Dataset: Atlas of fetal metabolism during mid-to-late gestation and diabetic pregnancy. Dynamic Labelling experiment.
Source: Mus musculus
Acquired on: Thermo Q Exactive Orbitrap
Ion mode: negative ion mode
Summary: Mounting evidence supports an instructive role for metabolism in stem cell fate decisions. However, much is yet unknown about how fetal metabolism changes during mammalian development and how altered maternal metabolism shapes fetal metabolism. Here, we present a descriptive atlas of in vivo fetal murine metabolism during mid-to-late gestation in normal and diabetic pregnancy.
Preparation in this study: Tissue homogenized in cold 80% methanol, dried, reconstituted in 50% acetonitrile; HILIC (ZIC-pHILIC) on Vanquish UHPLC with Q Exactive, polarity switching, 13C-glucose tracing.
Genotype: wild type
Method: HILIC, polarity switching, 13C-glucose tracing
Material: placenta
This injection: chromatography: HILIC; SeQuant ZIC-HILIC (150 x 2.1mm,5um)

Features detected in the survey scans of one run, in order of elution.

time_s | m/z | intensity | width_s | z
152 | 182.987 | 1.5e4 | 116 | -
152 | 265.031 | 1.4e4 | 23 | -
152 | 261.067 | 1.2e4 | 26 | -
152 | 169.052 | 1.2e4 | 100 | -
152 | 256.085 | 1.1e4 | 90 | -
152 | 99.019 | 1.0e4 | 35 | -
155 | 217.016 | 3.9e4 | 16 | -
155 | 245.092 | 2.9e4 | 32 | -
155 | 149.026 | 2.1e4 | 23 | -
155 | 163.061 | 1.4e4 | 106 | -
155 | 107.024 | 1.4e4 | 103 | -
155 | 247.137 | 1.1e4 | 26 | -
155 | 284.023 | 9.4e3 | 35 | -
158 | 117.054 | 2.1e5 | 29 | -
158 | 116.933 | 2.0e5 | 16 | -
158 | 130.930 | 1.9e5 | 16 | -
158 | 125.899 | 1.7e5 | 16 | -
158 | 132.866 | 1.4e5 | 16 | -
158 | 277.059 | 9.3e4 | 19 | -
158 | 134.864 | 7.4e4 | 16 | -
158 | 298.913 | 6.5e4 | 139 | -
158 | 127.896 | 5.9e4 | 16 | -
158 | 142.956 | 3.8e4 | 13 | -
158 | 279.056 | 3.1e4 | 23 | -
158 | 392.301 | 1.5e4 | 13 | -
158 | 411.188 | 1.4e4 | 16 | -
158 | 224.082 | 1.2e4 | 65 | -
161 | 241.082 | 1.7e5 | 20 | 1
161 | 132.928 | 8.3e4 | 16 | -
161 | 105.935 | 7.0e4 | 13 | -
161 | 454.316 | 4.4e4 | 26 | -
161 | 169.060 | 3.3e4 | 39 | -
161 | 263.065 | 1.7e4 | 13 | -
161 | 452.169 | 1.4e4 | 13 | -
161 | 391.034 | 1.3e4 | 99 | -
161 | 409.979 | 1.2e4 | 61 | -
161 | 78.965 | 1.1e4 | 32 | -
165 | 392.030 | 4.8e4 | 142 | -
165 | 229.038 | 2.3e4 | 16 | -
165 | 188.070 | 2.1e4 | 22 | -
